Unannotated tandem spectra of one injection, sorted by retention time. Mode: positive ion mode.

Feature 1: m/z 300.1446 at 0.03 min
Ion m/z: 114.1103 168.0776 212.2553 225.1237 240.2766 265.1573 269.3390 282.3177 283.1618 284.1696
int: 0.085 0.132 0.059 0.152 0.105 0.103 0.072 0.888 1.000 0.060

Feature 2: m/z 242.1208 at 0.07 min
Ion m/z: 88.1047 128.1477 158.1053 182.2077 186.0760 196.1665 199.9990 200.9738 223.2544 225.1240
int: 0.452 0.304 0.289 0.958 0.259 1.000 0.667 0.686 0.490 0.816

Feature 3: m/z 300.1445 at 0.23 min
Ion m/z: 123.0742 168.2095 186.1609 196.1562 242.1465 258.2056 264.1625 270.0357 282.2005 283.2422
int: 0.069 0.094 0.054 0.043 0.112 0.048 0.064 0.088 0.460 1.000

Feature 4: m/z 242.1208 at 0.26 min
Ion m/z: 122.9360 182.0247 186.1127 196.1816 200.8383 206.2161 214.2410 223.1324 224.1688 225.0500
int: 0.128 0.187 0.075 0.168 0.218 0.139 0.083 0.166 1.000 0.495

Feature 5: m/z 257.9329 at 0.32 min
Ion m/z: 99.0170 111.0603 161.1869 202.1072 214.2469 215.1912 229.1483 239.1942 240.2190 241.1667
int: 0.272 0.291 0.236 0.374 0.160 0.162 0.155 0.824 0.977 1.000

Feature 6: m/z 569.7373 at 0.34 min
Ion m/z: 334.3553 471.0944 471.8826 495.3313 511.2169 524.8857 551.0610 552.7429 553.4321 561.0423
int: 0.062 0.235 1.000 0.067 0.114 0.086 0.159 0.130 0.066 0.069

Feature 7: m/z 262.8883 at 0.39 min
Ion m/z: 132.0155 204.1160 216.9807 221.1011 245.0802
int: 0.245 0.046 0.056 0.084 1.000

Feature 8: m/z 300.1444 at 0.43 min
Ion m/z: 106.0625 161.0630 191.1100 198.1427 199.9741 263.9315 265.2043 271.1352 282.1783 283.0482
int: 0.064 0.153 0.126 0.066 0.134 0.112 0.119 0.106 0.572 1.000

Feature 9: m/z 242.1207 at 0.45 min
Ion m/z: 105.9430 170.1515 182.0113 182.9594 184.1942 196.2401 200.8840 223.1413 224.0500 225.1498
int: 0.168 0.232 0.512 0.222 0.195 0.272 0.422 0.158 1.000 0.958

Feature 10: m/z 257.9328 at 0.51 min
Ion m/z: 89.0463 102.9307 141.8601 183.2271 185.0258 213.0002 216.9476 234.8477 239.2511 241.1552
int: 0.143 0.173 0.365 0.136 0.161 0.168 0.567 0.252 0.179 1.000

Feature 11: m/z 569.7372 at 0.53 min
Ion m/z: 383.2943 435.3011 471.5775 485.1069 524.9943 551.0599 551.8145 552.7281 553.5083 560.8590
int: 0.053 0.062 1.000 0.105 0.144 0.101 0.210 0.103 0.083 0.059

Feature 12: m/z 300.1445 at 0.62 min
Ion m/z: 106.0571 121.0675 169.0839 197.0765 246.2329 255.1752 258.1783 264.1784 282.2006 283.2309
int: 0.092 0.089 0.129 0.156 0.065 0.075 0.152 0.107 0.701 1.000

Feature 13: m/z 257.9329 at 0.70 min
Ion m/z: 155.0853 167.9962 183.1123 197.0061 199.0971 211.1560 217.0979 229.1552 240.1938 241.1747
int: 0.124 0.170 0.135 0.173 0.427 0.288 0.518 0.186 0.946 1.000

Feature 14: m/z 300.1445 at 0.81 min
Ion m/z: 97.1156 140.0828 219.0125 240.1714 241.0970 264.1665 265.2361 268.0180 282.1915 283.1408
int: 0.057 0.067 0.047 0.069 0.096 0.067 0.136 0.057 0.268 1.000

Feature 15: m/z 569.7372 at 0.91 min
Ion m/z: 198.0737 471.5629 472.2556 490.0918 505.6946 509.2664 551.0456 552.0180 553.0134 560.5175
int: 0.071 1.000 0.074 0.067 0.057 0.068 0.158 0.125 0.121 0.099

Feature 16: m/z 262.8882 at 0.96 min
Ion m/z: 109.0406 132.1345 135.1467 164.9841 189.1371 203.1520 217.1834 244.2240 245.0955 245.9621
int: 0.067 0.190 0.075 0.427 0.080 0.055 0.049 0.119 1.000 0.058

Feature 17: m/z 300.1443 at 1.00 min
Ion m/z: 112.0455 167.9964 222.2290 225.2209 240.0926 255.2553 258.2729 273.1211 282.1610 283.2521
int: 0.089 0.170 0.097 0.262 0.086 0.103 0.271 0.110 1.000 0.920

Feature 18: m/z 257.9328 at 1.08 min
Ion m/z: 117.0037 199.0680 201.1205 215.9761 216.8946 226.0694 234.8727 239.1050 240.2305 241.1542
int: 0.152 0.248 0.142 0.302 0.902 0.242 0.142 0.219 0.720 1.000

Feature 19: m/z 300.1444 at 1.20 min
Ion m/z: 168.0525 211.1314 213.2670 218.0639 241.0328 242.0621 258.1492 265.2285 282.0563 283.2149
int: 0.086 0.096 0.161 0.188 0.348 0.086 0.085 0.093 0.540 1.000

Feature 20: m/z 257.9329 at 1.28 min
Ion m/z: 167.2182 174.1295 197.9555 216.1722 216.9805 222.1379 223.1996 239.2529 240.2809 241.1935
int: 0.188 0.090 0.137 0.139 0.383 0.091 0.295 0.260 1.000 0.753

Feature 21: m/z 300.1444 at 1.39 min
Ion m/z: 126.0727 211.1897 228.2348 240.1868 241.2023 256.2590 258.1068 265.3056 282.1552 283.1691
int: 0.068 0.076 0.098 0.167 0.054 0.103 0.042 0.100 0.373 1.000

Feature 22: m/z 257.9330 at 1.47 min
Ion m/z: 58.0842 59.9183 76.1060 98.9957 198.1493 213.0304 216.1567 216.9135 239.1153 241.1957
int: 0.177 0.140 0.159 0.243 0.315 0.184 0.141 1.000 0.838 0.806

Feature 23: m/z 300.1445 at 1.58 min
Ion m/z: 168.2027 216.1706 218.1634 240.0919 244.2179 255.2751 258.1496 264.9191 282.2188 283.2110
int: 0.185 0.083 0.071 0.120 0.080 0.230 0.069 0.145 0.519 1.000

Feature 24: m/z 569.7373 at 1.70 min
Ion m/z: 402.6895 450.3988 471.3916 472.1239 509.1703 524.8441 551.1914 552.0366 552.7043 553.5724
int: 0.063 0.239 1.000 0.190 0.109 0.167 0.132 0.151 0.105 0.089

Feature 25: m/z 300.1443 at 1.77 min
Ion m/z: 153.0942 168.0053 188.9239 197.0961 238.0852 240.3044 247.0778 272.7271 282.1375 283.1666
int: 0.078 0.088 0.088 0.085 0.133 0.103 0.077 0.120 0.469 1.000

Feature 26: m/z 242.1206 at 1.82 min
Ion m/z: 112.1063 166.0050 169.1115 171.1005 184.9945 200.0234 200.8906 207.1111 224.1730 225.1100
int: 0.146 0.154 0.233 0.206 0.191 0.252 0.363 0.184 1.000 0.168

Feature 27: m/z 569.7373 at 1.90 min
Ion m/z: 457.2352 471.0283 471.9174 479.0834 511.1047 512.1110 551.0709 551.8175 552.5436 553.3398
int: 0.073 0.697 1.000 0.098 0.104 0.095 0.266 0.091 0.198 0.139

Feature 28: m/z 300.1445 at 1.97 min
Ion m/z: 167.8891 184.1749 195.1132 226.1745 240.2150 241.0471 254.2380 256.1242 282.0853 283.1001
int: 0.094 0.085 0.107 0.100 0.097 0.202 0.092 0.081 0.712 1.000

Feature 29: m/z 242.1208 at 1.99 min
Ion m/z: 124.1330 132.8636 156.9740 182.1684 196.0073 200.8852 207.1816 214.2552 224.2445 225.2413
int: 0.119 0.115 0.166 0.439 0.277 0.323 0.351 0.169 1.000 0.620

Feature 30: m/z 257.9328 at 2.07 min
Ion m/z: 108.9747 139.0991 160.1166 173.2059 186.0988 214.1485 216.8992 223.1339 240.1690 241.1200
int: 0.273 0.169 0.131 0.141 0.195 0.234 0.119 0.128 0.899 1.000

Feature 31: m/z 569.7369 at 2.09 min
Ion m/z: 409.7177 471.5555 481.2396 509.2332 511.3759 512.2002 513.3630 551.2023 552.2166 553.3060
int: 0.121 1.000 0.126 0.104 0.187 0.232 0.108 0.324 0.319 0.194

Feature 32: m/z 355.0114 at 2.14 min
Ion m/z: 239.0806 247.0739 267.2240 281.3448 292.9793 294.9521 308.9748 311.0865 336.9573 338.1079
int: 0.100 0.236 0.081 0.107 0.449 0.630 1.000 0.200 0.877 0.101

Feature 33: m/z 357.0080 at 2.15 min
Ion m/z: 247.1985 265.2556 283.2633 294.9746 297.0551 310.1133 311.0697 312.0488 313.0729 339.0732
int: 0.191 0.455 0.175 0.364 0.572 0.166 1.000 0.263 0.171 0.955

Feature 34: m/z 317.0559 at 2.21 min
Ion m/z: 197.0692 214.0840 254.2569 256.2440 257.0194 258.3206 271.1072 289.1378 299.1187 300.1419
int: 0.105 0.093 0.084 0.874 0.139 0.136 0.876 0.515 1.000 0.183

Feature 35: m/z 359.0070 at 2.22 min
Ion m/z: 298.9902 300.8221 312.0837 313.0336 315.1597 327.1754 339.1953 340.4052 341.2847 342.2050
int: 0.240 0.236 0.125 0.271 0.237 0.172 0.131 0.264 1.000 0.360

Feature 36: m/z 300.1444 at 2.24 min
Ion m/z: 110.1296 242.1988 254.1769 256.2677 258.3137 264.2997 268.0629 272.2121 282.1934 283.2534
int: 0.114 0.129 0.128 0.149 0.151 0.118 0.129 0.131 1.000 0.964

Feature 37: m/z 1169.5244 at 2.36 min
Ion m/z: 583.2609 584.2226 585.2286
int: 0.526 1.000 0.590

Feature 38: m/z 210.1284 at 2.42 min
Ion m/z: 149.0792 150.0854 151.0918 191.0899 192.0961 193.1022
int: 0.052 0.166 0.072 0.284 1.000 0.454

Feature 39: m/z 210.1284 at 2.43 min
Ion m/z: 191.0783 192.0972 193.1031
int: 0.263 1.000 0.499

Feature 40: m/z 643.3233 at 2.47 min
Ion m/z: 184.1705 260.1126 299.1375 310.1034 342.1917 570.1327 584.1455 615.1628 616.1725 628.1422
int: 0.449 0.448 0.392 0.416 0.300 0.699 1.000 0.454 0.402 0.379

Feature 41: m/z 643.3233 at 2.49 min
Ion m/z: 343.1871 433.3503 434.1402 457.1004 545.1797 550.0898 584.5644 585.2220 625.3184 634.8493
int: 0.116 0.108 0.255 0.119 0.222 0.109 0.167 1.000 0.170 0.266

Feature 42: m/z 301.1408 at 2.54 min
Ion m/z: 240.2327 255.1130 283.1072 301.1435
int: 0.204 0.110 0.013 1.000

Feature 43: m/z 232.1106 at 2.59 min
Ion m/z: 96.0417 96.9996 147.8803 173.0887 186.1430 197.0978 214.1054 215.0899
int: 0.198 0.057 0.065 0.177 0.100 0.089 1.000 0.875

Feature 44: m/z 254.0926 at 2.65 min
Ion m/z: 149.0175 157.0479 172.1071 195.0788 210.0455 219.1547 222.1324 235.2222 236.1499 237.1293
int: 0.641 0.097 0.182 0.115 0.058 0.342 0.228 0.060 0.734 1.000

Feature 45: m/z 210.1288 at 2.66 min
Ion m/z: 149.0792 150.0855 151.0918 191.0899 192.0961 193.1022 210.1292
int: 0.045 0.155 0.069 0.300 1.000 0.488 0.145

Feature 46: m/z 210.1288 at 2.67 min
Ion m/z: 191.0680 192.0855 193.0969
int: 0.219 1.000 0.419

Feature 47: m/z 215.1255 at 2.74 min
Ion m/z: 96.9519 133.0006 139.0056 141.0720 153.1220 156.9901 173.0268 179.1925 183.2183 197.1608
int: 0.265 0.225 0.183 0.818 0.162 0.209 0.228 0.687 0.654 1.000

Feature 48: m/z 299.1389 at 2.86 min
Ion m/z: 199.0831 217.2003 239.1649 253.0670 257.0659 263.2633 267.1019 271.2443 281.2340 282.1803
int: 0.253 0.166 0.242 0.243 0.142 0.300 0.170 0.139 1.000 0.192

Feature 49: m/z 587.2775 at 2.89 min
Ion m/z: 299.1393 300.1423 301.1449 587.2767
int: 0.635 1.000 0.643 0.049

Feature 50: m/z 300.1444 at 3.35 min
Ion m/z: 98.9716 122.9833 176.1538 225.2546 239.9810 241.1053 242.1735 258.1296 282.1719 283.0770
int: 0.068 0.047 0.043 0.041 0.059 0.102 0.042 0.050 0.252 1.000

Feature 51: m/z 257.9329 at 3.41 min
Ion m/z: 85.0439 104.1237 147.1604 160.1353 198.2452 199.1620 215.2123 216.9170 240.1356 241.2414
int: 1.000 0.137 0.172 0.164 0.208 0.251 0.462 0.537 0.943 0.556

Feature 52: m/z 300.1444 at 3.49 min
Ion m/z: 86.0874 123.0207 168.1327 241.1513 254.2566 255.2852 264.3102 281.9904 283.0964 283.7419
int: 0.220 0.139 0.106 0.072 0.110 0.163 0.050 0.418 1.000 0.062

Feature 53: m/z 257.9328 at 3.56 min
Ion m/z: 144.0702 198.2345 198.9140 215.0540 216.9206 229.1674 230.1132 239.2984 240.1209 241.0909
int: 0.125 0.174 0.221 0.146 0.279 0.200 0.210 0.377 1.000 0.517

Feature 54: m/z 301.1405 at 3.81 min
Ion m/z: 240.2326 301.1436
int: 0.204 1.000

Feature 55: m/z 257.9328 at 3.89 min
Ion m/z: 103.0682 141.0791 184.2384 215.1520 217.0497 223.1460 226.0730 230.2139 240.1880 241.0951
int: 0.118 0.134 0.125 0.114 0.170 0.149 1.000 0.111 0.481 0.707

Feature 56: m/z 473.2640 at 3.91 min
Ion m/z: 341.2738 365.2658 377.3132 413.2214 417.1737 419.2726 427.2743 437.2659 454.2554 455.2709
int: 0.084 0.069 0.110 0.085 0.066 0.095 0.104 0.577 0.068 1.000

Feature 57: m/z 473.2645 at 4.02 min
Ion m/z: 357.0507 371.2860 415.1815 417.2382 419.2524 427.3994 429.2546 436.7579 437.3695 455.3775
int: 0.064 0.131 0.110 0.065 0.093 0.088 0.161 0.070 0.538 1.000

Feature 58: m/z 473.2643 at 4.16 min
Ion m/z: 153.0362 357.2592 371.1222 375.3007 401.4004 413.3259 415.2497 437.4215 454.7139 455.4012
int: 0.115 0.180 0.117 0.106 0.124 0.151 0.205 0.484 0.143 1.000

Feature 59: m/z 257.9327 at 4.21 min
Ion m/z: 98.9099 107.0246 159.0031 160.1006 187.0753 213.1655 216.8487 239.0763 240.0652 241.1068
int: 0.133 0.134 0.262 0.141 0.142 0.162 0.743 0.649 1.000 0.689

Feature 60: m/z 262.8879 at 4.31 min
Ion m/z: 132.1371 149.1627 161.1424 165.0468 175.2159 207.1067 217.2181 227.1516 235.2639 245.1550
int: 0.192 0.088 0.058 0.201 0.106 0.062 0.096 0.085 0.087 1.000

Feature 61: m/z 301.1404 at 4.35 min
Ion m/z: 240.2325 245.0790 301.1430
int: 0.241 0.010 1.000

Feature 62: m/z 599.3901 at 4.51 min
Ion m/z: 184.0998 216.0880 298.1660 302.1746 385.2316 416.2849 459.2931 467.3307 499.2541 581.1802
int: 0.580 0.702 0.904 0.285 0.309 0.059 0.078 0.361 1.000 0.061

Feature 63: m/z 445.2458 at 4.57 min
Ion m/z: 243.7216 284.8702 313.2215 364.8364 385.3130 391.3070 399.3291 409.3096 427.3206 445.2441
int: 0.117 0.392 0.162 0.260 0.274 0.138 0.265 0.362 1.000 0.372

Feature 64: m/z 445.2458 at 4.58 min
Ion m/z: 333.1627 385.2595 391.3287 399.2577 401.3892 409.2880 426.4329 427.3072 428.1125 429.0524
int: 0.069 0.109 0.071 0.112 0.069 0.445 0.109 1.000 0.106 0.388

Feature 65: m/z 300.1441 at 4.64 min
Ion m/z: 125.0692 125.9584 168.0227 193.0934 242.2300 247.2602 254.2852 258.2328 282.2788 283.2565
int: 0.110 0.150 0.214 0.362 0.138 0.089 0.089 0.130 1.000 0.655

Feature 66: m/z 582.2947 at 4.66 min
Ion m/z: 484.9564 495.1771 496.9512 519.1973 522.4371 524.3642 563.2842 564.3973 565.3887 573.4329
int: 0.886 1.000 0.222 0.248 0.268 0.152 0.180 0.724 0.396 0.164

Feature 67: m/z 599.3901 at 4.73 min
Ion m/z: 184.0661 298.1708 385.2666 436.1968 454.1101 499.2108 501.2212 556.1989 581.2224 582.4210
int: 0.177 0.398 0.086 0.217 1.000 0.137 0.127 0.282 0.171 0.128

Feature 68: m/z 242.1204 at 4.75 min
Ion m/z: 115.0304 135.1805 155.0200 181.0489 182.1159 196.2106 199.9241 207.0491 224.0713 225.1978
int: 0.091 0.075 0.071 0.106 0.530 0.055 0.257 0.139 1.000 0.966

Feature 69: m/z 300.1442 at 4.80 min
Ion m/z: 99.0780 197.0410 227.0070 231.1920 240.2845 244.0040 265.1990 272.2704 282.2785 283.1418
int: 0.088 0.087 0.105 0.113 0.117 0.208 0.143 0.082 0.690 1.000

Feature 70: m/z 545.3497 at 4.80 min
Ion m/z: 183.8271 184.0737 227.0828 238.8278 285.7912 366.2555 408.2064 464.7874 482.8016 485.1035
int: 0.131 0.258 0.258 0.137 0.181 0.154 0.142 0.476 0.416 1.000

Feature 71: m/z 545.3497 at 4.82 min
Ion m/z: 371.2070 377.1604 447.0797 482.1345 485.1792 487.4379 501.3803 509.4022 527.1847 528.1943
int: 0.071 0.079 0.133 0.065 1.000 0.095 0.151 0.157 0.824 0.102

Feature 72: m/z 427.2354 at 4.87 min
Ion m/z: 129.0549 226.8851 306.8517 328.8344 409.3102 409.8023
int: 0.059 0.047 0.177 1.000 0.135 0.061

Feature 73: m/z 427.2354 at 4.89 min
Ion m/z: 129.0177 269.1639 287.2315 315.2278 328.9688 369.3400 381.3300 391.3080 409.3276 410.3229
int: 0.204 0.666 0.154 0.182 0.183 0.119 0.117 0.415 1.000 0.159

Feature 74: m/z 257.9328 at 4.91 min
Ion m/z: 83.0921 132.9556 162.1954 212.0949 213.9523 216.9706 223.1738 239.2011 240.1690 241.2553
int: 0.159 0.108 0.101 0.129 0.103 0.283 0.126 0.456 1.000 0.832

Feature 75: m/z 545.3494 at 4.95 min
Ion m/z: 371.1724 447.0966 485.1442 486.1655 487.1250 501.2807 509.3995 526.3497 527.2783 528.3896
int: 0.074 0.096 1.000 0.120 0.159 0.103 0.166 0.098 0.646 0.096

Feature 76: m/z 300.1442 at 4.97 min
Ion m/z: 82.0568 179.1925 181.1614 183.0733 236.0822 240.1325 254.2649 265.2525 282.2777 283.2373
int: 0.084 0.070 0.100 0.074 0.060 0.254 0.174 0.084 0.630 1.000

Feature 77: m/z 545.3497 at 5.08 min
Ion m/z: 91.0957 96.0806 97.0841 114.0161 178.9292 249.1887 311.3745 371.2868 442.4234 485.0981
int: 0.056 1.000 0.309 0.065 0.055 0.056 0.063 0.065 0.068 0.099

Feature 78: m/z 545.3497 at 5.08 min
Ion m/z: 377.2491 450.1633 482.2398 485.0622 489.1612 501.4438 503.0735 509.1345 527.3068 528.2953
int: 0.087 0.204 0.110 0.578 0.122 0.119 0.141 0.205 1.000 0.129

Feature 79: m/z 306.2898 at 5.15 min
Ion m/z: 169.0550 192.2465 206.8973 208.2095 243.0551 243.9690 246.1743 247.1929 288.2016 289.2278
int: 0.143 0.128 0.346 0.147 0.158 0.243 0.259 0.214 1.000 0.374

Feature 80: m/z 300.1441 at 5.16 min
Ion m/z: 120.9851 135.0856 168.1660 219.2742 240.1920 241.2132 254.2793 264.2132 282.1744 283.1189
int: 0.147 0.171 0.214 0.131 0.189 0.205 0.203 0.150 1.000 0.984

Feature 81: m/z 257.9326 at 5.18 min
Ion m/z: 182.7908 186.9343 197.0097 198.1840 216.1603 216.9783 222.2444 229.2911 230.2438 241.1995
int: 0.464 0.143 0.190 0.200 0.162 0.482 0.155 0.285 0.159 1.000

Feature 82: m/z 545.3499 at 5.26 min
Ion m/z: 167.8484 287.1334 376.7827 401.1731 403.9658 470.9994 485.0990 487.1995 526.3646 527.3880
int: 0.175 0.186 0.161 0.160 0.182 0.127 0.517 0.144 0.240 1.000

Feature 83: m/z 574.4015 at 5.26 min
Ion m/z: 209.8067 272.9494 375.1664 413.7769 493.7456 500.2423 533.0621 546.8831 555.4428 556.4355
int: 0.337 0.332 0.736 0.375 1.000 0.354 0.851 0.414 0.515 0.360

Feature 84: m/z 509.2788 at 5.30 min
Ion m/z: 339.2886 449.2137 450.2365 453.1504 454.2960 473.2803 490.7466 491.3560 492.0883 509.2756
int: 0.331 0.236 0.125 0.967 0.136 0.148 0.241 0.999 0.219 1.000

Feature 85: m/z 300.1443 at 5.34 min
Ion m/z: 107.0054 124.8598 214.2296 240.1439 254.1026 258.2935 268.2159 272.2675 282.2566 283.2527
int: 0.078 0.133 0.077 0.078 0.092 0.078 0.077 0.092 0.830 1.000

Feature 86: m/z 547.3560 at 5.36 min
Ion m/z: 207.0486 323.2162 417.3227 449.1012 487.1813 489.2897 511.3783 528.7196 529.4209 530.3116
int: 0.091 0.090 0.091 0.283 0.354 0.079 0.146 0.231 0.815 1.000

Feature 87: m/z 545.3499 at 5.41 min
Ion m/z: 184.1434 278.0836 356.3810 371.1791 457.2355 483.1492 485.1284 487.2480 527.1467 528.0248
int: 0.245 0.128 0.129 0.184 0.178 0.177 0.190 0.205 1.000 0.290

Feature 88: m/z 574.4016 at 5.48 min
Ion m/z: 277.1494 279.2826 431.3136 477.1124 511.3196 538.5126 539.3873 555.3722 556.3897 557.3051
int: 0.104 0.098 0.095 0.162 0.091 0.209 0.118 0.383 1.000 0.431

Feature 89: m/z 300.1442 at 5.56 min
Ion m/z: 148.0897 188.1905 208.2177 240.2307 241.1953 243.1074 254.0272 272.2323 282.2511 283.1565
int: 0.080 0.111 0.054 0.169 0.121 0.061 0.093 0.094 0.582 1.000

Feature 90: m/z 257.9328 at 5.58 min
Ion m/z: 140.1274 159.1211 197.1308 201.1390 212.1852 215.2309 216.9191 239.1112 240.2193 241.1225
int: 0.232 0.231 0.238 0.351 0.295 0.161 0.220 0.578 1.000 0.592

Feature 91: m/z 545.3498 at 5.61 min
Ion m/z: 391.2535 405.2814 444.4191 469.2131 485.0775 509.3631 511.2237 526.6002 527.3405 528.2111
int: 0.098 0.130 0.087 0.098 0.459 0.085 0.104 0.083 1.000 0.207

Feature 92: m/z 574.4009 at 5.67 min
Ion m/z: 95.0835 139.1132 155.9669 248.9321 277.2145 285.1405 377.2016 459.2869 533.0587 555.4480
int: 0.399 0.849 0.399 0.430 0.576 0.404 0.426 0.404 1.000 0.823

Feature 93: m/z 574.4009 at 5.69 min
Ion m/z: 477.0910 489.1683 511.2878 514.4960 537.4236 539.3547 555.5396 556.5211 557.3717 565.4813
int: 0.129 0.121 0.126 0.146 0.132 0.100 0.545 1.000 0.600 0.106

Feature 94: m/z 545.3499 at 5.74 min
Ion m/z: 311.3759 350.2871 369.3577 447.4161 451.1322 460.0124 485.1630 486.2619 509.5034 527.2534
int: 0.054 0.047 0.052 0.070 0.055 0.057 0.426 0.065 0.139 1.000

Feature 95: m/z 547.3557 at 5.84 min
Ion m/z: 403.3237 449.0950 475.3179 487.0749 505.0828 511.3016 528.3180 529.2957 530.2825 538.3849
int: 0.092 0.131 0.172 0.370 0.114 0.168 0.140 0.971 1.000 0.594

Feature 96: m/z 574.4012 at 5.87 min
Ion m/z: 196.9725 302.7149 340.9888 342.0443 375.1649 377.3236 386.8469 431.2325 535.9919 555.4412
int: 0.563 0.532 0.520 0.607 1.000 0.465 0.617 0.779 0.475 0.788

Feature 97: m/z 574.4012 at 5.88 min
Ion m/z: 459.4398 487.3847 511.3761 520.5583 529.3537 537.3962 538.5014 555.4127 556.3911 557.3362
int: 0.087 0.111 0.119 0.112 0.111 0.101 0.206 0.888 1.000 0.465

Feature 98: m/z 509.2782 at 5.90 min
Ion m/z: 227.0575 339.2888 449.1813 453.1658 454.2658 473.3525 490.2702 491.3844 492.3984 509.2708
int: 0.064 0.265 0.192 1.000 0.089 0.100 0.104 0.428 0.118 0.858

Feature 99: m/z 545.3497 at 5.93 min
Ion m/z: 186.0630 431.3689 435.2835 445.1758 446.8333 468.1891 485.1761 525.3701 526.2939 527.3357
int: 0.233 0.338 0.184 0.202 0.301 0.226 0.269 0.258 0.739 1.000

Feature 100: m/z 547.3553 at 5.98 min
Ion m/z: 389.3082 449.1657 487.1328 488.1699 503.3704 528.4507 529.3003 530.3635 538.0618 538.8964
int: 0.052 0.096 0.574 0.107 0.064 0.163 1.000 0.619 0.222 0.096

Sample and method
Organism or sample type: Homo sapiens
Acquired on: LTQ Velos ETD
This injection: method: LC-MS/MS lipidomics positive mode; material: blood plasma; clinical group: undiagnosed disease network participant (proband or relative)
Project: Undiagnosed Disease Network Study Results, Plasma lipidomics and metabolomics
